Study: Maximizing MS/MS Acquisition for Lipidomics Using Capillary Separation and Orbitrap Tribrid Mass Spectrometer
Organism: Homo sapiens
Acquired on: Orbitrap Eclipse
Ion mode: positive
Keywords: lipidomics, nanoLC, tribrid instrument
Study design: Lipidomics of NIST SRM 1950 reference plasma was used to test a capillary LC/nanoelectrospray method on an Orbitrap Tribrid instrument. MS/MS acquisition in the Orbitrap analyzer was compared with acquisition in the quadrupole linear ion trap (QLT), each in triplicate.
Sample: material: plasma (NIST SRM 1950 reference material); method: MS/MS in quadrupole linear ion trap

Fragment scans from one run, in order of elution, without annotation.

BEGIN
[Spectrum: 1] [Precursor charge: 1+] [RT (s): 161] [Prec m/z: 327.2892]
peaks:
56.9590 0.08
70.9861 0.04
95.0880 0.13
99.0200 1.00
139.1011 0.04
151.9330 0.04
153.0230 0.20
174.9830 0.13
227.9641 0.04
229.0820 0.05
232.9880 0.28
250.9620 0.12
308.9141 0.05
309.3580 0.04
END

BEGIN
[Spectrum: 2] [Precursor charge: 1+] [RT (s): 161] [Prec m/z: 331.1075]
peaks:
57.0340 0.05
90.9770 0.12
92.0531 0.08
99.0480 1.00
100.9761 0.07
108.0441 0.46
149.0111 0.05
149.9721 0.05
177.0180 0.09
229.1141 0.06
238.2480 0.05
241.0380 0.04
270.9371 0.14
313.2990 0.04
END

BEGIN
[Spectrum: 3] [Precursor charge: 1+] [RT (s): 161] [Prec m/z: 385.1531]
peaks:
70.9960 0.18
91.0931 0.11
101.0920 0.23
110.9930 0.66
129.1290 1.00
147.0651 0.45
148.9501 0.11
227.0580 0.17
228.0461 0.15
241.0150 0.14
259.2671 0.11
285.0470 0.21
298.9710 0.09
354.9380 0.16
END

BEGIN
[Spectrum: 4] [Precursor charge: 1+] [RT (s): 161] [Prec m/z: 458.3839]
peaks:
66.9310 0.16
121.0750 0.16
122.9030 0.13
127.1370 1.00
153.0030 0.18
160.9460 0.14
181.0740 0.21
199.2350 0.13
203.1071 0.45
203.7861 0.14
256.1201 0.14
296.9021 0.18
331.7860 0.13
379.0191 0.13
END

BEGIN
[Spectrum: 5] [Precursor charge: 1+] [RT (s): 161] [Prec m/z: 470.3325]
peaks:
86.9280 1.00
100.1130 0.63
111.0780 0.52
116.9920 0.68
141.8461 0.44
164.1080 0.84
175.0511 0.88
210.1660 0.38
261.7681 0.45
329.0940 0.38
330.3741 0.50
382.2470 0.69
384.1031 0.38
452.2661 0.98
END

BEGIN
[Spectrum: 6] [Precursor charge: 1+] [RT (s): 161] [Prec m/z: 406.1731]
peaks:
72.8780 0.33
114.0670 0.33
128.0301 0.20
135.0470 0.32
163.0891 0.28
179.2110 0.30
222.9980 0.25
224.9500 0.49
241.1570 0.33
242.2000 0.21
288.8680 0.22
297.0330 0.20
299.2421 1.00
315.6811 0.22
END

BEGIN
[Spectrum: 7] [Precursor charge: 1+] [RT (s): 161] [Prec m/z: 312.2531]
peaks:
57.0460 0.27
73.0301 0.44
90.9861 0.35
92.0281 0.09
161.0080 0.10
165.1280 0.12
220.8040 0.19
222.0570 1.00
225.0410 0.43
225.8410 0.13
226.1480 0.17
239.1830 0.22
240.0930 0.90
294.2151 0.13
END

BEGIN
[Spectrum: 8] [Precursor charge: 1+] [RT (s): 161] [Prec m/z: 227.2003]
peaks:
54.9440 1.00
55.9360 0.53
56.9710 0.16
59.9240 0.18
66.9771 0.10
72.8940 0.18
81.0570 0.11
82.9781 0.38
84.0080 0.31
88.0320 0.08
95.0450 0.22
108.0470 0.08
200.1711 0.11
210.0710 0.14
END

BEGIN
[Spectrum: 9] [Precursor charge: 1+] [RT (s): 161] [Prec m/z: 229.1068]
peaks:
56.9431 0.04
69.0320 0.22
82.9991 0.07
88.0740 0.09
93.0710 0.04
95.0660 0.08
100.1090 1.00
101.0700 0.04
108.0530 0.62
109.0480 0.07
111.0721 0.06
114.1170 0.16
114.9891 0.09
150.9810 0.07
END

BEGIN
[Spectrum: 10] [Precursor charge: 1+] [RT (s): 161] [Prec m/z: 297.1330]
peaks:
57.0151 0.58
71.0450 0.33
72.9901 0.33
80.9731 0.55
83.1060 0.24
87.0050 0.40
90.8851 0.48
98.9500 0.82
130.0981 0.23
153.9860 0.31
226.0541 0.90
227.0840 1.00
228.1331 0.72
284.0620 0.87
END

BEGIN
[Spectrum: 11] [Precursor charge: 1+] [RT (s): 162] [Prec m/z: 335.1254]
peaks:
57.0550 0.09
85.0740 0.42
91.0180 0.09
109.1281 0.11
121.1011 0.19
133.1650 0.09
148.9991 1.00
161.1231 0.08
164.9200 0.09
203.1001 0.07
217.0661 0.07
225.1470 0.09
261.2240 0.12
317.1910 0.23
END

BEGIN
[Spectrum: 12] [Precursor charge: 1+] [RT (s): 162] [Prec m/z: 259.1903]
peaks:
56.9890 0.41
86.0631 0.42
99.1210 0.41
101.0710 0.48
109.0271 0.46
111.0760 0.68
129.0751 0.60
158.9751 1.00
166.8690 0.57
174.9760 0.79
197.0030 0.55
212.8370 0.50
215.0891 0.99
240.9230 0.64
END

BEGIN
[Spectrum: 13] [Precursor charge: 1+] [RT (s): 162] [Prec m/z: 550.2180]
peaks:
148.8880 0.73
221.0501 0.98
222.1540 0.80
223.1060 0.85
224.9260 0.66
225.9760 0.63
226.9170 0.79
239.1610 0.83
240.0230 1.00
241.0060 0.73
242.1310 0.68
298.1071 0.65
300.9850 0.67
372.1010 0.90
END

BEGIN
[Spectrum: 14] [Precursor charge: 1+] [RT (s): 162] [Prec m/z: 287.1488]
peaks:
54.9370 0.22
57.0261 0.15
69.0210 0.62
83.0570 0.14
99.0460 1.00
111.0300 0.50
124.9950 0.25
159.1071 0.11
161.0030 0.14
162.9491 0.11
174.9570 0.12
177.1160 0.11
228.9061 0.13
269.2141 0.28
END

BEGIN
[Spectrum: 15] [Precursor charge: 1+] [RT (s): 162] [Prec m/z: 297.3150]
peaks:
54.9670 0.31
57.0081 0.43
71.0031 0.13
72.9880 0.33
81.0400 0.25
83.0010 0.18
91.0441 0.16
97.0490 0.14
111.0350 0.16
224.9310 0.35
226.0650 0.22
226.9590 1.00
229.0361 0.15
283.0640 0.25
END

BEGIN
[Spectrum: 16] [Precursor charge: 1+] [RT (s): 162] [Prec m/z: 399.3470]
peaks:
54.9670 0.38
57.0141 0.74
71.0651 0.37
83.0720 0.38
87.9780 0.33
100.9810 0.57
110.9490 0.63
129.0800 0.81
142.9870 0.36
199.0790 1.00
200.1030 0.72
241.1630 0.34
259.0670 0.50
299.0820 0.47
END

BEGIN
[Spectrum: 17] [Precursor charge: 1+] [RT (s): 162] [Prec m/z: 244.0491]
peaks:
54.9720 1.00
56.9680 0.05
72.9740 0.23
84.9501 0.12
111.9930 0.14
129.9540 0.06
131.9680 0.05
149.0600 0.04
157.9880 0.05
159.9390 0.33
188.0231 0.05
215.9430 0.15
226.0681 0.13
234.0761 0.05
END

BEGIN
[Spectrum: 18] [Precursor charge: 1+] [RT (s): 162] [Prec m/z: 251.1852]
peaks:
56.9370 0.63
58.9380 1.00
59.9250 0.34
101.0020 0.30
121.1371 0.14
134.9720 0.12
149.9021 0.29
191.0840 0.20
192.9450 0.16
196.0930 0.51
224.0031 0.16
229.0410 0.12
234.1741 0.34
235.1120 0.67
END

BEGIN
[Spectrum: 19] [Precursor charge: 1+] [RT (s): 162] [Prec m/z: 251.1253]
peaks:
56.9891 0.09
58.9281 1.00
81.0700 0.04
95.0580 0.08
98.9590 0.28
117.0880 0.03
119.9900 0.04
123.0130 0.03
134.9711 0.03
148.9991 0.27
152.9770 0.06
163.0621 0.03
177.0990 0.04
232.9570 0.08
END

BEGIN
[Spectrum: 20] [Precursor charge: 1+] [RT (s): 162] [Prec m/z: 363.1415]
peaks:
56.9650 0.55
93.0711 0.03
99.0960 0.04
134.9670 0.04
147.0140 0.05
148.9411 1.00
166.9371 0.07
191.1131 0.05
210.2610 0.03
250.9000 0.12
251.2180 0.09
262.9991 0.03
287.2430 0.04
345.1580 0.03
END

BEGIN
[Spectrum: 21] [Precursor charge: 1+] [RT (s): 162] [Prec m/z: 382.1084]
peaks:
57.0111 0.13
58.9881 0.09
87.0210 0.23
96.9630 0.08
101.1020 0.29
141.9921 0.08
164.1151 0.18
197.0860 0.41
198.2290 0.10
240.9850 1.00
258.7220 0.27
259.0570 0.68
321.7180 0.16
365.1510 0.10
END

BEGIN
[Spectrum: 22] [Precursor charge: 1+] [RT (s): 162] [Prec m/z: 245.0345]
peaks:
54.9170 0.55
80.9930 0.21
83.0231 0.32
95.1321 0.24
99.0270 0.63
133.0260 0.33
144.9741 0.28
160.8070 0.61
163.0010 1.00
170.9900 0.21
203.9440 0.58
216.9330 0.47
221.9980 0.59
227.2621 0.22
END

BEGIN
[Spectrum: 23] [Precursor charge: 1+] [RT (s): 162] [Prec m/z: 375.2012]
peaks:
55.0020 0.18
72.9460 0.22
91.0690 0.58
99.0291 1.00
136.8901 0.22
201.0250 0.22
259.2411 0.24
261.0921 0.20
289.1520 0.19
290.8030 0.28
299.1190 0.24
347.0851 0.24
357.2580 0.35
359.0180 0.19
END

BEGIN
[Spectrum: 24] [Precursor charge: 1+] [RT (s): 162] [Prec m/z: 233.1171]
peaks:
56.9060 0.37
59.0781 0.17
68.9191 0.14
94.9930 0.18
104.9950 0.11
135.0990 0.18
147.0811 0.10
163.0031 0.09
167.9651 0.14
171.1350 0.10
175.0461 0.11
177.0890 0.18
215.0490 0.34
233.1140 1.00
END

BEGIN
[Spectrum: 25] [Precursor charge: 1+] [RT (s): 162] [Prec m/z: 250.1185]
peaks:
57.0110 0.46
58.9930 0.87
81.0430 0.90
85.0561 0.52
90.9970 0.38
101.0290 0.94
104.9970 0.34
119.1061 0.66
162.1151 0.42
165.9090 0.34
190.2260 0.48
194.0060 0.37
203.7840 0.34
231.9691 1.00
END

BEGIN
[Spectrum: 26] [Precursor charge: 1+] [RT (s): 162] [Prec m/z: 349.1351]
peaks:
56.9130 0.30
69.0380 0.06
69.9821 0.06
71.0920 0.06
95.0900 0.08
99.0360 0.15
99.9430 0.08
135.1211 0.12
147.0640 1.00
149.0121 0.28
179.0691 0.08
228.9640 0.79
259.1800 0.07
331.2410 0.07
END

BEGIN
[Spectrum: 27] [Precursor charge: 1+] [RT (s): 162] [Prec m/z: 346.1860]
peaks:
57.0400 0.28
86.9740 0.56
90.9940 0.19
99.0750 1.00
108.0520 0.74
111.0351 0.25
112.9780 0.19
121.0170 0.20
140.9660 0.23
185.1370 0.20
199.0951 0.25
203.1790 0.19
221.7961 0.22
328.0150 0.19
END

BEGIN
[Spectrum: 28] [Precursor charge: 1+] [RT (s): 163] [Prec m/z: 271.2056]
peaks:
56.9380 0.50
67.0161 0.39
69.0820 0.52
70.9180 0.65
81.0601 0.65
88.0161 0.60
95.0881 0.93
109.0380 0.36
129.9230 0.43
135.0530 0.36
137.0351 0.48
141.9160 0.70
229.1371 1.00
253.1820 0.43
END

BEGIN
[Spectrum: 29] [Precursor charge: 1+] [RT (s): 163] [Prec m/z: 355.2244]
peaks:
56.9780 0.04
73.0100 0.81
75.0250 0.04
91.0800 0.78
267.0180 0.05
268.9240 0.18
285.0150 1.00
337.1760 0.03
END

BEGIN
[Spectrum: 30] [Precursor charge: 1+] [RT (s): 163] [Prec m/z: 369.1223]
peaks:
56.9570 0.22
73.0670 0.65
91.0520 0.51
92.1140 0.20
101.0531 0.45
111.0281 0.84
111.9860 0.37
129.0571 0.94
130.0350 0.51
146.9931 0.45
284.9710 0.45
285.9110 1.00
302.1310 0.30
356.1371 0.40
END

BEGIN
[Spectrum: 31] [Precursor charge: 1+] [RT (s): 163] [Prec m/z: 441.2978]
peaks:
58.9880 0.38
98.9780 1.00
100.0380 0.26
115.0210 0.06
117.0991 0.07
245.7720 0.07
283.3000 0.07
339.9140 0.07
352.3450 0.06
353.0440 0.31
371.0811 0.06
388.9320 0.11
389.4101 0.05
424.0870 0.07
END

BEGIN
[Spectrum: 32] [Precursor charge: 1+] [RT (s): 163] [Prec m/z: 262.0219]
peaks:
56.9350 0.54
98.9780 1.00
108.0430 0.21
140.9080 0.32
148.9281 0.21
159.9551 0.26
162.8350 0.23
173.0000 0.22
180.8430 0.23
186.9550 0.22
220.1261 0.26
234.0771 0.35
235.8000 0.25
244.0590 0.47
END

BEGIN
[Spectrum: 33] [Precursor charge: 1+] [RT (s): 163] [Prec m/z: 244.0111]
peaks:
54.9660 0.84
72.9840 0.25
83.0790 1.00
84.9791 0.08
95.0650 0.05
111.1261 0.06
111.9501 0.10
141.0780 0.05
159.9491 0.25
180.2200 0.05
187.9630 0.05
213.9771 0.04
215.9321 0.15
226.0360 0.08
END

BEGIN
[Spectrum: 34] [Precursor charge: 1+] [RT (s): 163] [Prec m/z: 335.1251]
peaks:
59.9820 0.29
70.9551 0.45
98.9820 0.32
148.9530 0.53
150.0170 0.44
150.9611 0.55
154.1630 0.36
160.9410 0.27
188.9330 0.33
214.8010 0.25
220.8901 0.22
273.1041 0.24
301.2160 0.48
318.0991 1.00
END

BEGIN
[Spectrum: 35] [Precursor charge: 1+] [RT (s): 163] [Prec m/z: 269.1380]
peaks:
54.9791 0.38
55.9931 0.12
57.0480 0.32
71.1040 0.15
81.0700 0.10
85.0100 0.08
94.9230 0.07
99.0871 1.00
100.0690 0.50
103.0800 0.12
154.0411 0.08
158.1051 0.25
209.9101 0.08
252.8810 0.07
END

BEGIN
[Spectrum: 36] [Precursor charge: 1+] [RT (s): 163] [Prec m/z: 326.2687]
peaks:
56.9020 0.29
58.9330 1.00
71.0740 0.30
88.0710 0.26
89.0980 0.13
99.0551 0.09
111.1111 0.10
115.1101 0.08
117.1300 0.08
121.0881 0.32
165.1671 0.14
182.9600 0.28
308.2480 0.16
309.1900 0.16
END

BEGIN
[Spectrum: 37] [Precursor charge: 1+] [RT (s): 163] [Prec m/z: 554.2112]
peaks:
149.1781 0.24
223.0231 1.00
224.1540 0.18
224.9820 0.25
225.8211 0.22
226.9801 0.31
238.9560 0.26
241.1281 0.38
297.1291 0.39
298.0710 0.34
301.9390 0.23
303.1270 0.27
355.0060 0.36
356.9490 0.26
END

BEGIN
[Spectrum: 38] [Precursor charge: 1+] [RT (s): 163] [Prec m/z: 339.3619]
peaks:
57.0850 1.00
71.0500 0.48
73.0321 0.27
83.0050 0.70
85.0940 0.58
97.0930 0.44
98.8840 0.24
143.0651 0.25
210.2560 0.26
257.0451 0.25
265.1310 0.25
279.2220 0.34
311.3050 0.25
321.2170 0.35
END

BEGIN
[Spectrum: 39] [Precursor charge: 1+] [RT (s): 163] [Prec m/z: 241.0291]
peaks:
57.0130 0.23
85.9201 0.54
88.0780 0.18
94.9770 0.18
114.1171 0.34
126.0230 0.45
157.9250 1.00
159.9751 0.21
176.0360 0.34
197.8481 0.25
200.0751 0.32
214.0241 0.27
215.9980 0.72
224.1710 0.26
END

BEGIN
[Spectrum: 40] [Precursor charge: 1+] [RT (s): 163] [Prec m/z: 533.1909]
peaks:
73.0550 0.18
91.1040 0.14
149.0950 0.45
167.0461 0.31
221.1150 1.00
222.0020 0.58
225.0380 0.87
226.0531 0.33
238.9720 1.00
239.9921 0.62
295.1960 0.16
296.0450 0.16
299.0190 0.41
299.9191 0.21
END

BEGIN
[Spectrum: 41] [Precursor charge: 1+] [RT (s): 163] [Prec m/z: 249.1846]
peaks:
57.0740 0.55
58.8990 0.29
81.0421 0.52
87.9680 0.20
99.0970 0.16
100.9750 0.29
104.9780 0.35
161.1291 0.20
162.0971 0.29
194.1981 0.48
204.0520 0.23
222.0790 0.20
226.9440 0.20
232.0811 1.00
END

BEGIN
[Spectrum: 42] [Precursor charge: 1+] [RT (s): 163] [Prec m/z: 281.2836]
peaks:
57.0490 0.60
73.0590 0.52
81.0220 0.23
83.1021 0.22
91.0871 0.43
105.0480 0.28
123.0900 0.27
125.1361 0.25
135.0020 0.24
150.0210 0.32
150.9870 0.42
235.0801 0.23
264.9460 0.51
267.0291 1.00
END

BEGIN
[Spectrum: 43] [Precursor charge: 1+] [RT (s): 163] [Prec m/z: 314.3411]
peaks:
54.9821 0.67
57.0400 0.03
79.0760 0.05
81.0210 0.42
91.0661 0.73
92.0540 0.46
99.0670 0.11
149.0220 0.31
149.9151 0.26
153.0341 0.05
225.0690 1.00
226.0310 0.04
END

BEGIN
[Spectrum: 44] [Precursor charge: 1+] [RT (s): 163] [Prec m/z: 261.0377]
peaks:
54.9571 0.37
56.9850 0.35
71.0040 0.43
86.1080 0.49
105.0310 0.42
109.0570 0.44
113.9561 0.40
119.1400 0.38
146.9731 0.55
148.9810 1.00
159.8960 0.93
216.0190 0.87
219.1581 0.76
242.9881 0.45
END

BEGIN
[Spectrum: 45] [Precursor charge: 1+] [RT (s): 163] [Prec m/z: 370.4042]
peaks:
56.9631 0.06
73.0730 0.07
149.0130 0.96
150.0450 0.54
167.0390 0.60
168.0650 0.49
224.9830 0.09
280.8990 0.07
281.9410 0.21
298.3281 0.08
299.0360 0.36
299.9960 1.00
301.7271 0.06
328.0511 0.33
END

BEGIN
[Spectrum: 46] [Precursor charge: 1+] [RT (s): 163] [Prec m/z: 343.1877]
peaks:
73.0300 0.54
74.9901 0.16
83.0260 0.13
91.1160 0.63
92.0471 0.13
92.9550 0.18
98.9940 0.13
101.0480 0.20
105.0280 0.81
115.1231 0.15
163.0220 1.00
202.0191 0.44
220.1411 0.41
327.0880 0.26
END

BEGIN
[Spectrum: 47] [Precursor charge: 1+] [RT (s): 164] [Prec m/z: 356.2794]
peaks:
69.0711 0.13
71.0401 0.11
72.9500 0.51
91.0580 1.00
92.0500 0.20
161.1671 0.14
165.1061 0.10
249.1660 0.17
284.9940 0.39
285.8090 0.50
286.1541 0.56
302.8751 0.19
303.8920 0.34
356.2761 0.81
END

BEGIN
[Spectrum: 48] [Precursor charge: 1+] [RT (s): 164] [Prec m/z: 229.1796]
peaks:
54.9280 0.06
68.9930 0.16
73.0920 0.04
83.0871 0.03
88.1070 0.07
97.0400 0.04
100.0461 1.00
108.0301 0.29
114.1260 0.11
115.0191 0.07
142.0351 0.04
150.9120 0.03
END

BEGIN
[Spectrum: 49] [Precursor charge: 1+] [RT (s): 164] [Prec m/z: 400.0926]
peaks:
57.0400 0.28
86.0660 0.20
88.0210 0.22
101.0301 0.41
102.0320 0.23
111.1081 0.39
129.0430 0.21
199.9220 0.30
213.0181 0.31
214.0130 0.28
215.0260 0.65
241.1201 0.20
258.9590 1.00
382.1861 0.17
END

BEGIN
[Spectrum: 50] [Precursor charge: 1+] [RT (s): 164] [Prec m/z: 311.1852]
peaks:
56.9900 0.07
69.0411 0.04
72.9640 0.13
91.0430 0.16
101.0840 0.04
221.0630 0.67
225.0510 0.35
227.0160 0.08
238.9440 1.00
END

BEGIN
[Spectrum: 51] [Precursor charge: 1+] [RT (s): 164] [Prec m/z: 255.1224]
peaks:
56.9911 1.00
69.0110 0.70
83.0590 0.58
85.0131 0.41
97.0860 0.58
109.0620 0.71
111.0060 0.67
114.0310 0.67
134.9220 0.47
137.1410 0.38
141.9640 0.51
149.1120 0.42
181.0020 0.42
195.0701 0.47
END

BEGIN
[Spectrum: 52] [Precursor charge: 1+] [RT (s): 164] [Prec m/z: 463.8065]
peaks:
73.0140 0.08
91.0320 0.17
166.8471 0.11
222.8561 0.08
224.9800 0.08
340.9901 0.12
342.9081 0.10
359.0700 0.15
360.2490 0.09
360.9850 1.00
429.1411 0.09
431.0390 0.55
443.7480 0.08
447.0250 0.13
END

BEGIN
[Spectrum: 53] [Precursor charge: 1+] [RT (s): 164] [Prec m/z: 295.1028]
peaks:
57.0300 0.20
72.9071 0.25
74.8750 0.19
81.0120 0.34
91.0351 0.57
99.0610 0.71
210.0401 0.20
225.1290 0.33
226.0660 1.00
227.1920 0.45
228.0340 0.99
229.8771 0.32
281.9160 0.24
284.1950 0.45
END

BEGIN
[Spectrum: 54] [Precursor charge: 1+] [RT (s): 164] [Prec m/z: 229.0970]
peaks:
54.9880 0.05
69.0861 0.12
88.0870 0.04
100.0680 1.00
107.9751 0.05
114.1380 0.13
115.1230 0.07
END

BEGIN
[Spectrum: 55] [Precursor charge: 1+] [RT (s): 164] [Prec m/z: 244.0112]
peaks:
55.0270 0.05
68.9460 0.46
73.0000 0.06
97.1240 0.09
112.1400 0.05
113.9410 0.05
115.0410 1.00
133.8730 0.05
159.8420 0.05
162.0420 0.20
163.9841 0.06
171.9231 0.04
217.9020 0.08
236.0220 0.04
END

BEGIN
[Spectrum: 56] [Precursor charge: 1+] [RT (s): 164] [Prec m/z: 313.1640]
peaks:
54.9740 0.03
91.0861 1.00
99.0770 0.14
148.9960 0.49
END

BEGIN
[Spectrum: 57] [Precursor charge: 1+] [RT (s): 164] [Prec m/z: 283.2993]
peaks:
54.9201 0.10
88.0591 0.37
142.0331 1.00
END

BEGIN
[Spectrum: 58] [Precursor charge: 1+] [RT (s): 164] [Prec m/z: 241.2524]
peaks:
54.9900 0.14
56.9820 0.16
69.0020 0.14
83.0591 0.17
86.0320 0.18
95.0631 0.10
97.0971 0.15
140.8690 0.10
156.9590 0.28
158.9321 0.21
175.0540 0.09
197.0110 1.00
213.0540 0.35
214.7830 0.12
END

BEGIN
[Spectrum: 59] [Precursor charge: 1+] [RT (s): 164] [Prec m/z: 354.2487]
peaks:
57.0141 0.09
58.9741 0.38
70.9881 0.06
86.9881 1.00
88.0920 0.07
99.0940 0.13
99.9070 0.07
101.0670 0.07
103.0920 0.25
135.9820 0.06
145.0590 0.08
173.1590 0.05
202.8241 0.06
336.3201 0.05
END

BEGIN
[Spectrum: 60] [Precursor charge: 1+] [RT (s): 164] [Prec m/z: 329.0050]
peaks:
91.0740 1.00
98.9180 0.54
141.9221 0.06
148.9050 0.36
189.0640 0.07
193.0351 0.07
201.1411 0.08
220.9371 0.10
222.2030 0.07
225.0910 0.07
239.0951 0.07
267.0130 0.12
295.0770 0.13
313.1811 0.07
END

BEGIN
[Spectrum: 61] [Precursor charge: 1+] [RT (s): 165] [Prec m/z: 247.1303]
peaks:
58.9301 0.15
68.9581 0.13
83.0470 0.11
100.0290 0.15
109.0870 0.12
115.0500 0.34
116.0410 0.19
121.1161 0.14
139.9940 0.20
163.1260 0.11
175.0330 0.11
219.0701 0.20
223.9870 1.00
229.0070 0.30
END

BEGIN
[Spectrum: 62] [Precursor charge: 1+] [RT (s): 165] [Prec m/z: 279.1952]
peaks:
56.9851 0.11
59.0131 0.06
87.0700 0.14
148.9431 1.00
END

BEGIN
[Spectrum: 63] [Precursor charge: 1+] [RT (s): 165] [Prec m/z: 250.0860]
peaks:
56.9890 1.00
58.9610 0.87
79.0110 0.48
81.0650 0.50
98.9870 0.24
100.9990 0.88
117.8730 0.35
137.0301 0.23
162.0170 0.38
194.0480 0.57
204.1200 0.29
205.9631 0.36
222.1240 0.55
232.0540 0.92
END

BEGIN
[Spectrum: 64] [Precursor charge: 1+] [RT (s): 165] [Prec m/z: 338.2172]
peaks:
58.9200 0.15
71.0311 0.17
86.9980 0.36
96.9450 0.13
101.0060 1.00
113.8620 0.11
147.9290 0.16
196.9420 0.16
233.1630 0.18
256.1631 0.15
277.9911 0.15
302.9091 0.15
310.1590 0.15
320.2060 0.14
END

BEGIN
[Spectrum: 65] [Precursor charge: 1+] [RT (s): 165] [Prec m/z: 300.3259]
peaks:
56.9500 1.00
68.9401 0.53
71.0020 0.67
85.0840 0.57
95.0641 0.55
109.9681 0.38
111.0880 0.30
133.0430 0.54
144.9811 0.29
202.1001 0.30
246.9910 0.32
282.2460 0.63
282.8651 0.30
285.7551 0.44
END

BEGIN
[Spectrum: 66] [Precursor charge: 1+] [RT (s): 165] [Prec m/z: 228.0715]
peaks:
54.9660 1.00
55.9071 0.45
56.9930 0.09
59.9060 0.07
73.0070 0.17
83.1180 0.46
87.9970 0.07
94.9980 0.16
109.0711 0.06
112.0020 0.06
199.8330 0.05
200.2150 0.05
210.0320 0.06
217.9000 0.05
END

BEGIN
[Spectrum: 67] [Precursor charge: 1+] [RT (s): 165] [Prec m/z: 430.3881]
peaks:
71.0030 0.20
72.9360 0.38
91.0951 0.16
99.0371 0.60
99.9340 0.09
111.0960 0.10
149.1320 0.18
204.1080 0.20
274.7480 0.11
329.1010 0.10
341.1541 0.11
342.1131 0.12
358.8971 0.26
359.8860 1.00
END

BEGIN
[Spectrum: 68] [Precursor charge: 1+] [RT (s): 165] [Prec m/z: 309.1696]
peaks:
56.9771 0.11
58.9730 1.00
109.0860 0.03
117.1180 0.03
123.0030 0.08
212.9470 0.04
291.1711 0.04
END

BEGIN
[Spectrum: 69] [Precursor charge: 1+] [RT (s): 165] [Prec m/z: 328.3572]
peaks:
57.0041 0.13
70.0040 0.10
91.0161 0.15
94.9070 0.11
98.9671 0.25
111.1420 0.11
141.9170 0.12
153.0000 0.12
215.0410 0.10
221.0150 0.87
224.8420 0.39
230.2170 0.12
234.0521 0.16
239.0851 1.00
END

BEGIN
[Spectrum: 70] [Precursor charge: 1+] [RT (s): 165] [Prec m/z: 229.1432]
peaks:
54.9350 0.03
69.0840 0.11
100.1031 1.00
108.0731 0.09
114.0400 0.11
115.1210 0.05
END

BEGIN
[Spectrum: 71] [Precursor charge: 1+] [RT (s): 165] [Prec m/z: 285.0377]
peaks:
55.0450 0.31
56.9580 0.19
87.9670 0.48
89.1100 0.23
99.0591 0.83
125.0310 0.13
142.1010 1.00
143.0000 0.72
144.0511 0.90
159.8671 0.57
170.0031 0.10
216.0480 0.23
243.7470 0.11
268.7740 0.12
END

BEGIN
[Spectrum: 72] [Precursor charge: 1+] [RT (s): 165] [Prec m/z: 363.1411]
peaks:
57.0040 1.00
70.9120 0.15
148.8871 0.85
149.8760 0.83
223.1880 0.31
225.0930 0.14
240.9460 0.26
242.1801 0.15
255.1760 0.18
275.2590 0.15
279.2701 0.17
287.1011 0.24
322.1801 0.24
346.3310 0.17
END

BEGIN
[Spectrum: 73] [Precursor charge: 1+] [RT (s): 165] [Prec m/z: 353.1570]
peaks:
56.9840 0.21
71.0370 0.08
83.0570 0.10
85.0431 0.10
86.9650 0.07
99.0980 1.00
100.0680 0.35
101.0001 0.06
111.1461 0.07
165.0311 0.06
229.2670 0.06
230.0640 0.35
307.3641 0.07
335.2511 0.09
END

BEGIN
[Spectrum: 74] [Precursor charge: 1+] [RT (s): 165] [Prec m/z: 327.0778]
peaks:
56.9611 0.19
84.0850 0.08
99.0750 0.60
100.0031 0.13
149.1200 0.08
154.0620 0.14
175.0921 0.15
221.1600 0.70
224.9731 0.28
229.0730 0.10
233.1551 0.08
234.0871 0.14
239.0980 1.00
310.0170 0.14
END

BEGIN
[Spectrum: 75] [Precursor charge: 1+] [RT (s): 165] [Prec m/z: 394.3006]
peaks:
70.9310 0.26
88.0270 0.25
89.0300 0.23
152.0851 0.39
164.0700 0.22
169.0091 0.27
205.1140 0.25
214.1970 0.27
268.1060 0.28
282.2060 0.30
291.1140 0.31
319.9521 0.30
377.0891 1.00
377.4311 0.25
END

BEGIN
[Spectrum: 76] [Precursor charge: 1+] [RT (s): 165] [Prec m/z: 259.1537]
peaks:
54.9551 0.20
85.9740 0.31
99.0590 0.40
101.0461 0.28
129.0591 0.47
156.9920 0.34
158.8810 0.71
166.9391 0.44
182.8540 0.29
189.0090 0.22
196.9711 0.40
212.9980 0.44
215.0660 1.00
240.8770 0.21
END

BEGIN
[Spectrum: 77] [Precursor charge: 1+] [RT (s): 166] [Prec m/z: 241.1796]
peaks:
54.8930 0.10
56.9240 0.09
68.9510 0.09
83.0541 0.12
86.0750 0.14
105.0390 0.08
141.0451 0.09
156.9170 0.26
158.9070 0.21
197.0250 1.00
212.8550 0.14
213.1840 0.11
215.0171 0.11
223.0400 0.12
END

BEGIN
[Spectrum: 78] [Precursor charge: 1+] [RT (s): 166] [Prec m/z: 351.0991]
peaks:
58.9420 0.09
83.0081 0.05
98.9480 0.04
101.0721 0.40
123.0130 0.06
151.0181 0.04
164.0361 0.04
187.1801 0.06
210.0421 0.05
228.0970 1.00
244.9660 0.04
287.2100 0.05
295.0161 0.05
333.3620 0.06
END

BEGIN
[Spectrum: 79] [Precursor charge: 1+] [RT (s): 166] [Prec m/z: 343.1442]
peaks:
54.9161 0.12
57.0281 0.10
69.0300 0.12
72.9800 0.62
90.9840 0.47
92.9800 0.15
95.0731 0.13
99.0570 0.14
101.0090 0.14
105.1130 0.39
163.0060 0.65
202.0180 0.23
220.0871 1.00
326.9870 0.15
END

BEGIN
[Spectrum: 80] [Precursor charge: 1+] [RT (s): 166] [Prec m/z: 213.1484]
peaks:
57.0110 0.19
67.0860 0.08
69.0260 1.00
72.9151 0.09
80.9830 0.12
83.0970 0.08
95.1040 0.09
97.0400 0.21
99.1370 0.79
108.9890 0.09
125.9990 0.38
141.0550 0.43
156.9271 0.07
171.1840 0.07
END

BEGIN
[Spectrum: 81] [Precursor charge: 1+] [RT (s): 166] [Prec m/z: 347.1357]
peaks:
54.9830 0.13
99.0961 0.28
108.0881 0.44
109.0891 0.13
139.8371 0.08
151.1100 0.13
205.9271 0.09
224.1450 1.00
236.9971 0.16
287.2570 0.09
291.2820 0.11
296.2280 0.08
329.0070 0.10
329.3210 0.17
END

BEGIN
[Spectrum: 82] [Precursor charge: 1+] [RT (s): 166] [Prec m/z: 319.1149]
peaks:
56.9520 0.08
87.9850 0.10
98.9581 1.00
151.8450 0.17
159.9270 0.14
165.2080 0.21
170.9090 0.09
188.2310 0.10
204.2110 0.10
218.0031 0.09
238.7550 0.08
260.1041 0.20
264.1060 0.12
302.1190 0.10
END

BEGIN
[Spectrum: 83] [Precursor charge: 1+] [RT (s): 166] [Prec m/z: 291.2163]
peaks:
56.9140 0.78
58.9870 0.43
88.9631 0.93
98.0570 0.42
99.0730 0.42
107.0350 0.45
121.0320 0.67
121.9410 0.54
129.0820 0.53
166.2011 0.51
208.1150 0.69
216.0211 0.41
228.0970 0.45
275.1540 1.00
END

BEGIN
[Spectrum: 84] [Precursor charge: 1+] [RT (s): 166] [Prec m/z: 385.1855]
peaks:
73.0311 0.18
99.0620 0.18
149.0080 0.21
167.1660 0.18
168.1500 0.17
218.9780 0.25
222.1960 0.42
225.0530 0.78
226.0251 1.00
226.9730 0.17
239.0400 0.38
240.1580 0.45
245.0540 0.26
300.1060 0.30
END

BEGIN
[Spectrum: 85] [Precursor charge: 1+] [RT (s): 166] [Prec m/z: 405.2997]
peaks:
56.9470 0.52
71.1021 1.00
85.1171 0.23
148.9760 0.77
223.1330 0.49
224.0741 0.53
226.1221 0.56
227.0870 0.59
228.0410 0.70
239.9561 0.43
240.9990 0.43
242.0690 0.35
284.9641 0.27
298.1270 0.77
END

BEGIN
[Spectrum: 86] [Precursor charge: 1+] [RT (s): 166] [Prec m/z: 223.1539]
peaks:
44.9250 0.03
56.9051 0.04
73.0240 0.14
75.0011 0.05
91.0491 0.13
93.0471 0.08
121.1480 0.05
123.0880 0.03
148.9991 1.00
176.9371 0.04
209.1190 0.04
END

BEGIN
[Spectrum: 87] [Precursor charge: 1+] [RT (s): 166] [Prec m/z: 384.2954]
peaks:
56.9400 0.12
58.9610 1.00
69.0960 0.10
81.0780 0.10
100.9710 0.10
117.0530 0.11
210.1070 0.13
243.0170 0.14
250.8670 0.17
283.8390 0.14
295.1130 0.12
303.0600 0.10
322.0321 0.17
356.2671 0.12
END

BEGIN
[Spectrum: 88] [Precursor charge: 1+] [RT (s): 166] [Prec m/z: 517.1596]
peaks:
72.9490 0.14
91.0540 0.16
149.0680 0.14
220.9480 0.81
225.0960 0.60
226.9741 0.12
239.0600 1.00
248.2320 0.09
294.9900 0.26
298.9531 0.17
355.0441 0.18
358.8090 0.09
381.3051 0.09
499.1640 0.12
END

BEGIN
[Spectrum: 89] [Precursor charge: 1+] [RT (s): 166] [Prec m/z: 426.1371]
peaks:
57.0061 0.10
71.0011 0.14
81.1160 0.03
97.0520 0.03
121.1130 0.12
139.0760 0.27
149.0840 0.03
185.1221 0.30
203.1130 1.00
END

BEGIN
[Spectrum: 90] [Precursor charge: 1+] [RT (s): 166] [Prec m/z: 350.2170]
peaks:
80.9571 0.32
99.0450 0.87
115.1040 0.21
133.1020 0.57
147.0451 0.55
148.0460 0.30
165.0361 0.27
171.0770 1.00
209.1650 0.50
214.8570 0.21
229.0910 0.37
230.0771 0.73
306.1010 0.20
315.1311 0.20
END

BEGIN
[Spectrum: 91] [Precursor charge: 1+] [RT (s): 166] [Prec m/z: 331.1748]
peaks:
56.9030 0.10
99.0651 0.46
104.9591 0.11
108.0331 0.26
109.1310 0.09
149.0220 1.00
191.0391 0.08
213.1930 0.09
223.0570 0.12
229.0030 0.21
238.9870 0.09
258.2050 0.11
272.2031 0.10
289.0731 0.09
END
